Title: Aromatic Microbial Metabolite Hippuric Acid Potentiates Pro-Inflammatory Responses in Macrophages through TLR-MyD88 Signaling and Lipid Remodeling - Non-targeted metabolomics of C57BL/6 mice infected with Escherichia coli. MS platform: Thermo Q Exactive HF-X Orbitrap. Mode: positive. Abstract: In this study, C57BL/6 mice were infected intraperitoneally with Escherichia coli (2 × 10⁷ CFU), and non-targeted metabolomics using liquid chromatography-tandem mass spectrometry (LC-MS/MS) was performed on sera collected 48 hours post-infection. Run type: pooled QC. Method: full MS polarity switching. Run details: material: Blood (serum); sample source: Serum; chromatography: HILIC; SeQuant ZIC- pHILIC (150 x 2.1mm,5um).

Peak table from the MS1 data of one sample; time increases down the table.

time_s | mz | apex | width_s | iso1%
74 | 574.484 | 4.9e5 | 8 | 40
74 | 552.500 | 4.7e5 | 7 | -
74 | 491.797 | 4.6e5 | 8 | 53
74 | 494.422 | 4.6e5 | 7 | -
74 | 492.325 | 4.6e5 | 7 | -
74 | 548.469 | 4.5e5 | 8 | 38
74 | 490.390 | 3.8e5 | 8 | -
74 | 517.463 | 3.6e5 | 7 | -
74 | 533.458 | 3.4e5 | 7 | -
74 | 518.422 | 3.4e5 | 8 | -
74 | 545.494 | 3.3e5 | 5 | -
74 | 550.484 | 3.2e5 | 7 | 55
74 | 575.469 | 3.0e5 | 6 | -
74 | 540.406 | 3.0e5 | 7 | -
74 | 580.532 | 3.0e5 | 5 | -
74 | 557.458 | 2.9e5 | 7 | -
74 | 501.395 | 2.9e5 | 6 | -
74 | 579.500 | 2.8e5 | 6 | -
74 | 543.479 | 2.7e5 | 7 | -
74 | 535.474 | 2.6e5 | 6 | -
75 | 350.208 | 1.7e6 | 8 | 42
75 | 290.190 | 1.1e6 | 8 | 47
75 | 475.298 | 8.5e5 | 7 | -
75 | 559.474 | 6.2e5 | 9 | 36
75 | 520.437 | 5.6e5 | 8 | -
75 | 384.583 | 5.0e5 | 8 | 90
75 | 505.426 | 4.9e5 | 8 | -
75 | 468.406 | 4.7e5 | 8 | -
75 | 577.484 | 4.7e5 | 7 | 43
75 | 464.375 | 4.5e5 | 9 | -
75 | 433.368 | 4.3e5 | 7 | -
75 | 503.411 | 4.2e5 | 8 | -
75 | 460.295 | 3.7e5 | 6 | -
75 | 416.269 | 3.3e5 | 6 | -
75 | 706.393 | 3.2e5 | 8 | -
76 | 434.781 | 1.5e6 | 7 | 47
76 | 515.291 | 1.4e6 | 8 | 27
76 | 449.364 | 6.6e5 | 8 | 31
76 | 377.050 | 5.7e5 | 8 | -
76 | 352.299 | 5.7e5 | 7 | -
76 | 466.390 | 5.6e5 | 9 | -
76 | 82.990 | 4.7e5 | 8 | -
76 | 263.009 | 4.7e5 | 9 | -
76 | 462.359 | 3.6e5 | 12 | -
76 | 343.200 | 3.4e5 | 10 | -
76 | 599.505 | 3.3e5 | 6 | -
76 | 521.421 | 3.3e5 | 7 | -
76 | 475.379 | 3.3e5 | 7 | -
76 | 532.318 | 2.9e5 | 6 | -
77 | 299.140 | 3.3e6 | 7 | 15
77 | 585.272 | 3.2e6 | 8 | 32
77 | 346.275 | 2.9e6 | 8 | 25
77 | 223.170 | 2.1e6 | 9 | 14
77 | 627.536 | 1.8e6 | 9 | 40
77 | 303.031 | 1.7e6 | 9 | -
77 | 554.309 | 1.2e6 | 7 | 33
77 | 346.169 | 9.7e5 | 8 | -
77 | 351.290 | 7.2e5 | 8 | -
77 | 447.348 | 6.8e5 | 10 | -
77 | 526.277 | 6.7e5 | 7 | -
77 | 438.359 | 5.5e5 | 6 | -
77 | 469.079 | 5.4e5 | 7 | -
77 | 213.164 | 5.0e5 | 7 | -
77 | 445.332 | 5.0e5 | 7 | -
77 | 279.123 | 4.8e5 | 4 | -
77 | 359.186 | 4.1e5 | 7 | -
77 | 440.374 | 3.9e5 | 7 | -
77 | 543.098 | 3.9e5 | 7 | -
77 | 477.395 | 3.8e5 | 8 | -
77 | 361.202 | 3.7e5 | 6 | -
77 | 465.359 | 3.3e5 | 6 | -
77 | 431.353 | 2.7e5 | 7 | -
77 | 304.030 | 2.7e5 | 7 | -
78 | 285.222 | 6.2e6 | 7 | 25
78 | 305.248 | 5.7e6 | 7 | 20
78 | 329.248 | 4.5e6 | 7 | 21
78 | 293.192 | 4.1e6 | 8 | 32
78 | 320.259 | 3.4e6 | 7 | 17
78 | 338.270 | 2.7e6 | 6 | 18
78 | 362.270 | 2.6e6 | 7 | 22
78 | 299.259 | 2.5e6 | 7 | 17
78 | 105.070 | 2.2e6 | 7 | -
78 | 229.012 | 2.2e6 | 8 | -
78 | 221.154 | 2.0e6 | 10 | 13
78 | 131.086 | 1.8e6 | 7 | -
78 | 281.248 | 1.7e6 | 9 | 16
78 | 119.086 | 1.7e6 | 8 | -
78 | 309.222 | 1.6e6 | 7 | -
78 | 331.264 | 1.6e6 | 7 | 23
78 | 133.102 | 1.5e6 | 25 | -
78 | 117.070 | 1.4e6 | 7 | -
78 | 161.133 | 1.3e6 | 7 | -
78 | 247.170 | 1.3e6 | 8 | -
78 | 193.123 | 1.3e6 | 9 | -
78 | 237.186 | 1.3e6 | 9 | -
78 | 219.139 | 1.2e6 | 7 | -
78 | 316.285 | 1.2e6 | 6 | -
78 | 93.070 | 1.1e6 | 9 | -
78 | 159.117 | 1.1e6 | 7 | -
78 | 261.186 | 1.0e6 | 8 | -
78 | 163.149 | 1.0e6 | 10 | -
78 | 344.259 | 1.0e6 | 7 | -
78 | 75.807 | 1.0e6 | 7 | -
78 | 81.070 | 1.0e6 | 10 | -
78 | 336.254 | 9.7e5 | 6 | -
78 | 175.149 | 9.5e5 | 8 | -
78 | 145.102 | 9.5e5 | 7 | -
78 | 267.211 | 9.4e5 | 7 | -
78 | 135.117 | 8.9e5 | 27 | -
78 | 75.808 | 8.4e5 | 6 | -
78 | 129.070 | 8.3e5 | 7 | -
78 | 201.128 | 8.3e5 | 6 | -
78 | 207.139 | 8.0e5 | 7 | -
78 | 147.117 | 8.0e5 | 7 | -
78 | 191.107 | 7.7e5 | 7 | -
78 | 147.081 | 7.6e5 | 9 | -
78 | 201.164 | 7.6e5 | 7 | -
78 | 321.243 | 7.2e5 | 9 | -
78 | 149.097 | 7.1e5 | 29 | -
78 | 149.133 | 6.9e5 | 27 | -
78 | 137.133 | 6.8e5 | 26 | -
78 | 233.154 | 6.4e5 | 9 | -
78 | 187.112 | 6.3e5 | 6 | -
78 | 325.217 | 6.3e5 | 6 | -
78 | 436.343 | 6.3e5 | 8 | -
78 | 173.133 | 6.0e5 | 7 | -
78 | 345.243 | 5.7e5 | 6 | -
78 | 199.149 | 5.5e5 | 6 | -
78 | 189.164 | 5.2e5 | 17 | -
78 | 183.117 | 5.1e5 | 4 | -
78 | 298.275 | 5.1e5 | 7 | -
78 | 157.102 | 5.1e5 | 6 | -
78 | 179.144 | 5.0e5 | 28 | -
78 | 410.327 | 5.0e5 | 6 | -
78 | 175.112 | 5.0e5 | 22 | -
78 | 299.201 | 4.6e5 | 7 | -
78 | 377.197 | 4.5e5 | 6 | -
78 | 205.159 | 4.5e5 | 24 | -
78 | 257.191 | 4.4e5 | 6 | -
78 | 143.086 | 4.3e5 | 6 | -
78 | 393.192 | 4.3e5 | 7 | -
78 | 187.149 | 4.3e5 | 7 | -
78 | 115.055 | 4.1e5 | 7 | -
78 | 265.196 | 4.0e5 | 4 | -
78 | 323.259 | 3.9e5 | 6 | -
78 | 364.285 | 3.8e5 | 6 | -
78 | 255.233 | 3.6e5 | 20 | -
78 | 451.379 | 3.6e5 | 7 | -
78 | 128.063 | 3.2e5 | 9 | -
78 | 322.275 | 3.2e5 | 4 | -
78 | 243.175 | 3.0e5 | 4 | -
78 | 291.233 | 2.9e5 | 4 | -
78 | 177.092 | 2.9e5 | 7 | -
78 | 229.159 | 2.8e5 | 7 | -
78 | 177.164 | 2.7e5 | 6 | -
79 | 416.229 | 2.5e6 | 8 | -
79 | 277.217 | 2.1e6 | 8 | -
79 | 271.227 | 1.8e6 | 7 | -
79 | 118.066 | 1.7e6 | 26 | -
79 | 272.223 | 1.7e6 | 6 | -
79 | 179.107 | 1.5e6 | 7 | -
79 | 283.206 | 1.4e6 | 7 | -
79 | 295.228 | 1.4e6 | 8 | -
79 | 205.123 | 1.3e6 | 11 | -
79 | 319.228 | 1.3e6 | 9 | 26
79 | 249.186 | 1.2e6 | 9 | -
79 | 161.097 | 1.2e6 | 7 | -
79 | 263.201 | 1.1e6 | 7 | -
79 | 354.265 | 1.0e6 | 7 | -
79 | 343.225 | 9.8e5 | 6 | -
79 | 395.060 | 8.4e5 | 4 | -
79 | 318.244 | 8.1e5 | 6 | -
79 | 235.170 | 7.5e5 | 12 | -
79 | 315.233 | 7.3e5 | 8 | -
79 | 664.382 | 6.0e5 | 4 | -
79 | 585.376 | 6.0e5 | 8 | -
79 | 317.212 | 5.6e5 | 7 | -
79 | 253.253 | 4.9e5 | 7 | -
79 | 379.212 | 4.5e5 | 8 | -
79 | 283.264 | 4.4e5 | 19 | -
79 | 363.181 | 4.2e5 | 4 | -
79 | 207.175 | 4.1e5 | 9 | -
79 | 314.270 | 3.8e5 | 4 | -
79 | 365.197 | 3.6e5 | 6 | -
79 | 367.225 | 3.6e5 | 4 | -
79 | 92.058 | 3.6e5 | 15 | -
79 | 379.176 | 3.5e5 | 4 | -
79 | 382.296 | 3.3e5 | 4 | -
79 | 203.144 | 3.2e5 | 6 | -
79 | 245.154 | 3.2e5 | 4 | -
79 | 363.254 | 2.9e5 | 10 | -
80 | 107.049 | 2.6e6 | 3 | -
80 | 239.165 | 2.3e6 | 22 | 15
80 | 297.243 | 1.6e6 | 10 | -
80 | 253.217 | 1.1e6 | 8 | -
80 | 265.180 | 1.0e6 | 19 | -
80 | 288.254 | 8.9e5 | 6 | -
80 | 275.169 | 8.9e5 | 9 | 57
80 | 422.341 | 8.0e5 | 7 | -
80 | 267.196 | 6.8e5 | 15 | -
80 | 281.175 | 6.4e5 | 25 | -
80 | 269.212 | 5.8e5 | 21 | -
80 | 315.196 | 5.7e5 | 10 | -
80 | 275.201 | 4.7e5 | 9 | -
80 | 235.206 | 4.4e5 | 11 | -
80 | 261.222 | 2.7e5 | 9 | -
80 | 356.280 | 2.7e5 | 4 | -
81 | 253.144 | 2.2e6 | 21 | -
81 | 427.265 | 1.4e6 | 6 | 77
81 | 680.481 | 1.3e6 | 7 | -
81 | 362.298 | 8.8e5 | 7 | -
81 | 242.176 | 8.6e5 | 6 | -
81 | 363.238 | 5.6e5 | 8 | -
81 | 243.196 | 4.6e5 | 4 | -
81 | 293.212 | 4.5e5 | 8 | -
81 | 483.982 | 4.1e5 | 6 | -
81 | 330.264 | 3.9e5 | 4 | -
81 | 315.254 | 3.7e5 | 9 | -
81 | 270.084 | 3.0e5 | 4 | -
81 | 281.212 | 3.0e5 | 13 | -
81 | 181.159 | 2.9e5 | 15 | -
81 | 167.144 | 2.8e5 | 7 | -
83 | 79.385 | 5.5e6 | 7 | -
83 | 294.862 | 5.4e6 | 7 | 49
83 | 445.121 | 4.8e6 | 6 | 27
83 | 702.215 | 4.2e6 | 7 | 58
83 | 498.805 | 4.0e6 | 6 | 71
83 | 585.318 | 4.0e6 | 7 | 35
83 | 79.496 | 3.2e6 | 7 | -
83 | 389.255 | 2.9e6 | 7 | 62
83 | 730.465 | 2.8e6 | 6 | 50
83 | 425.776 | 2.7e6 | 6 | 56
83 | 663.455 | 2.6e6 | 6 | 43
83 | 332.872 | 2.5e6 | 8 | 74
83 | 79.496 | 2.4e6 | 7 | -
83 | 363.192 | 2.4e6 | 8 | 21
83 | 178.616 | 2.3e6 | 7 | -
83 | 178.618 | 2.2e6 | 7 | -
83 | 654.334 | 2.0e6 | 7 | 44
83 | 259.170 | 1.9e6 | 18 | -
83 | 351.244 | 1.9e6 | 6 | 78
83 | 391.285 | 1.7e6 | 17 | 23
83 | 637.307 | 1.5e6 | 7 | 34
83 | 141.066 | 1.1e6 | 10 | -
83 | 292.193 | 1.1e6 | 6 | -
83 | 583.378 | 1.1e6 | 7 | -
83 | 538.146 | 1.1e6 | 4 | -
83 | 178.866 | 1.0e6 | 7 | -
83 | 268.155 | 1.0e6 | 7 | -
83 | 440.411 | 1.0e6 | 7 | -
83 | 178.869 | 9.8e5 | 6 | -
83 | 429.374 | 9.6e5 | 8 | -
83 | 712.455 | 8.9e5 | 4 | -
83 | 526.363 | 8.8e5 | 6 | 56
83 | 362.988 | 8.8e5 | 6 | -
83 | 163.112 | 8.3e5 | 27 | -
83 | 52.576 | 8.0e5 | 4 | -
83 | 455.182 | 7.6e5 | 6 | -
83 | 292.444 | 6.8e5 | 9 | -
83 | 445.637 | 6.8e5 | 7 | -
83 | 52.576 | 6.7e5 | 4 | -
83 | 219.175 | 6.7e5 | 28 | -
83 | 732.445 | 5.8e5 | 4 | -
83 | 431.317 | 5.5e5 | 19 | -
83 | 713.424 | 4.9e5 | 4 | -
83 | 462.148 | 4.6e5 | 15 | -
83 | 503.109 | 4.5e5 | 6 | -
83 | 342.876 | 4.3e5 | 4 | -
83 | 219.171 | 4.0e5 | 4 | -
83 | 332.280 | 3.8e5 | 12 | -
83 | 263.165 | 3.2e5 | 13 | -
84 | 480.158 | 5.4e6 | 7 | 26
84 | 248.060 | 4.6e6 | 15 | -
84 | 463.132 | 4.6e6 | 7 | 18
84 | 281.052 | 4.4e6 | 18 | -
84 | 149.045 | 3.3e6 | 7 | -
84 | 599.392 | 2.8e6 | 7 | 33
84 | 429.090 | 2.8e6 | 7 | 29
84 | 356.070 | 2.4e6 | 8 | -
84 | 502.317 | 2.3e6 | 7 | 29
84 | 357.068 | 2.0e6 | 8 | -
84 | 485.291 | 2.0e6 | 8 | 32
84 | 323.077 | 1.6e6 | 9 | -
84 | 372.221 | 1.5e6 | 7 | 46
84 | 272.186 | 1.3e6 | 9 | -
84 | 415.038 | 1.1e6 | 11 | 44
84 | 167.056 | 9.8e5 | 9 | -
84 | 505.088 | 9.4e5 | 8 | 36
84 | 536.167 | 9.3e5 | 8 | -
84 | 379.228 | 8.2e5 | 4 | -
84 | 447.100 | 7.9e5 | 8 | -
84 | 308.026 | 7.9e5 | 7 | -
84 | 468.442 | 7.7e5 | 7 | -
84 | 282.051 | 7.7e5 | 18 | -
84 | 373.081 | 7.6e5 | 12 | -
84 | 301.059 | 7.3e5 | 9 | -
84 | 193.139 | 7.1e5 | 21 | -
84 | 463.802 | 6.9e5 | 8 | 120
84 | 251.047 | 6.8e5 | 22 | -
84 | 266.187 | 6.8e5 | 4 | -
84 | 465.287 | 6.5e5 | 16 | -
84 | 558.136 | 6.3e5 | 4 | -
84 | 382.045 | 6.3e5 | 18 | -
84 | 490.403 | 5.9e5 | 7 | -
84 | 249.059 | 5.9e5 | 18 | -
84 | 226.043 | 5.8e5 | 20 | -
84 | 283.048 | 5.7e5 | 17 | -
84 | 429.237 | 5.6e5 | 4 | -
84 | 632.155 | 5.5e5 | 6 | -
84 | 519.140 | 5.3e5 | 6 | -
84 | 285.010 | 5.1e5 | 18 | -
84 | 341.353 | 5.1e5 | 13 | -
84 | 746.461 | 4.9e5 | 6 | -
84 | 263.685 | 4.8e5 | 8 | -
84 | 708.408 | 4.7e5 | 6 | -
84 | 202.108 | 4.7e5 | 29 | -
84 | 489.057 | 4.4e5 | 7 | -
85 | 190.072 | 6.0e6 | 7 | -
85 | 224.064 | 6.0e6 | 17 | 5
85 | 299.062 | 6.0e6 | 19 | -
85 | 384.773 | 5.9e6 | 7 | 43
85 | 225.044 | 4.2e6 | 19 | -
85 | 298.083 | 3.9e6 | 16 | -
85 | 255.160 | 3.4e6 | 18 | 13
85 | 256.851 | 3.2e6 | 15 | 63
85 | 406.139 | 2.9e6 | 7 | 20
85 | 430.245 | 2.6e6 | 11 | 24
85 | 322.213 | 1.8e6 | 7 | 28
85 | 431.069 | 1.5e6 | 17 | 34
85 | 264.091 | 1.4e6 | 10 | -
85 | 250.039 | 8.9e5 | 19 | -
85 | 359.029 | 6.2e5 | 21 | -
85 | 191.072 | 5.9e5 | 8 | -
85 | 484.117 | 5.7e5 | 13 | -
85 | 151.149 | 5.4e5 | 23 | -
85 | 250.056 | 4.5e5 | 7 | -
85 | 285.291 | 4.1e5 | 17 | -
86 | 376.260 | 6.0e6 | 18 | 21
86 | 332.120 | 5.5e6 | 17 | -
86 | 237.149 | 4.4e6 | 19 | 13
86 | 393.287 | 4.1e6 | 19 | 22
86 | 451.319 | 3.8e6 | 19 | 25
86 | 310.238 | 3.1e6 | 17 | 15
86 | 338.342 | 2.4e6 | 21 | 21
86 | 181.086 | 1.7e6 | 18 | -
86 | 309.207 | 1.1e6 | 20 | -
86 | 245.227 | 1.0e6 | 15 | -
86 | 496.275 | 9.1e5 | 36 | -
86 | 315.205 | 8.7e5 | 13 | -
86 | 199.037 | 7.9e5 | 17 | -
86 | 334.117 | 7.6e5 | 8 | -
86 | 399.251 | 7.4e5 | 20 | -
86 | 315.094 | 7.0e5 | 15 | -
86 | 267.172 | 6.9e5 | 26 | -
86 | 265.253 | 6.6e5 | 25 | -
86 | 500.306 | 5.1e5 | 9 | -
86 | 482.295 | 4.6e5 | 10 | -
86 | 55.765 | 3.7e5 | 7 | -
86 | 414.322 | 3.6e5 | 4 | -
86 | 269.248 | 3.5e5 | 12 | -
87 | 357.050 | 2.9e6 | 16 | -
87 | 464.284 | 2.2e6 | 16 | -
87 | 355.285 | 1.7e6 | 17 | -
87 | 415.212 | 1.7e6 | 20 | -
87 | 333.119 | 9.8e5 | 15 | -
87 | 460.255 | 8.7e5 | 19 | -
87 | 453.261 | 8.6e5 | 17 | -
87 | 437.265 | 8.1e5 | 18 | -
87 | 517.332 | 7.9e5 | 17 | 37
87 | 291.196 | 7.7e5 | 20 | -
87 | 84.284 | 7.0e5 | 17 | -
87 | 177.088 | 6.7e5 | 18 | -
87 | 359.047 | 5.7e5 | 16 | -
87 | 207.032 | 5.5e5 | 17 | -
87 | 50.476 | 5.5e5 | 13 | -
87 | 255.196 | 5.5e5 | 17 | -
87 | 84.285 | 5.2e5 | 11 | -
87 | 420.312 | 4.4e5 | 9 | -
87 | 429.188 | 4.3e5 | 4 | -
87 | 50.476 | 4.1e5 | 9 | -
87 | 227.201 | 4.0e5 | 16 | -
87 | 326.306 | 3.2e5 | 4 | -
87 | 367.212 | 2.9e5 | 4 | -
88 | 280.186 | 1.0e6 | 11 | -
88 | 417.337 | 7.1e5 | 22 | -
88 | 410.098 | 6.5e5 | 10 | -
88 | 358.049 | 6.1e5 | 18 | -
88 | 387.194 | 5.9e5 | 15 | -
88 | 327.009 | 5.6e5 | 23 | -
88 | 374.327 | 5.2e5 | 10 | -
88 | 300.290 | 4.9e5 | 22 | -
88 | 241.180 | 4.0e5 | 17 | -
88 | 327.254 | 3.8e5 | 9 | -
88 | 283.191 | 3.7e5 | 17 | -
88 | 316.285 | 3.6e5 | 7 | -
88 | 469.256 | 3.3e5 | 8 | -
89 | 263.238 | 2.5e6 | 17 | 16
89 | 419.776 | 1.1e6 | 20 | 59
89 | 387.181 | 1.1e6 | 18 | -
89 | 202.144 | 7.7e5 | 7 | -
